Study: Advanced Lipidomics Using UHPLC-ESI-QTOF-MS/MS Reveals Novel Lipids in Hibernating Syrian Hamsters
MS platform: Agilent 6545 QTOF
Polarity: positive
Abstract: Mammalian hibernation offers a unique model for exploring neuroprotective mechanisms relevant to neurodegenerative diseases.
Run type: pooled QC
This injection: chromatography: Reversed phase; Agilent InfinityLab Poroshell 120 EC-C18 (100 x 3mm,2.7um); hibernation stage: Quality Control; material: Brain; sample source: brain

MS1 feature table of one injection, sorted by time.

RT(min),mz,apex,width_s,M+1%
10.91,339.289,1.2e3,18,-
10.91,236.128,1.1e3,98,-
10.91,799.640,9.4e2,16,-
10.91,175.119,8.0e2,23,-
10.93,658.511,1.2e3,48,-
10.93,918.513,1.1e3,13,-
10.93,1596.070,9.9e2,10,121
10.93,854.673,9.6e2,19,53
10.93,102.092,8.9e2,81,-
10.93,836.502,8.6e2,11,-
10.93,178.127,7.8e2,15,-
10.94,781.575,6.3e3,20,-
10.94,795.538,3.1e3,13,-
10.94,1008.469,2.7e3,12,57
10.94,1552.107,2.7e3,8,83
10.94,862.513,2.2e3,14,68
10.94,814.516,2.0e3,12,44
10.94,1574.089,1.0e3,10,94
10.94,162.113,9.1e2,63,-
10.94,1000.523,7.7e2,12,79
10.94,984.527,7.7e2,16,-
10.96,429.289,6.7e3,28,-
10.96,902.525,5.6e3,12,53
10.96,905.502,1.4e3,11,61
10.96,577.519,1.3e3,17,41
10.96,860.518,1.0e3,14,54
10.96,1618.054,8.9e2,8,121
10.96,459.324,8.6e2,24,-
10.96,845.655,8.2e2,30,-
10.96,1090.472,8.2e2,11,76
10.96,929.523,7.7e2,9,-
10.98,415.274,2.2e3,29,-
10.98,444.308,2.1e3,28,-
10.98,150.113,2.0e3,49,-
10.98,454.347,1.5e3,107,-
10.98,397.305,9.4e2,26,-
10.98,878.482,9.0e2,12,-
10.98,919.516,8.4e2,10,-
10.99,814.683,1.2e3,11,-
11.01,858.598,3.9e3,12,47
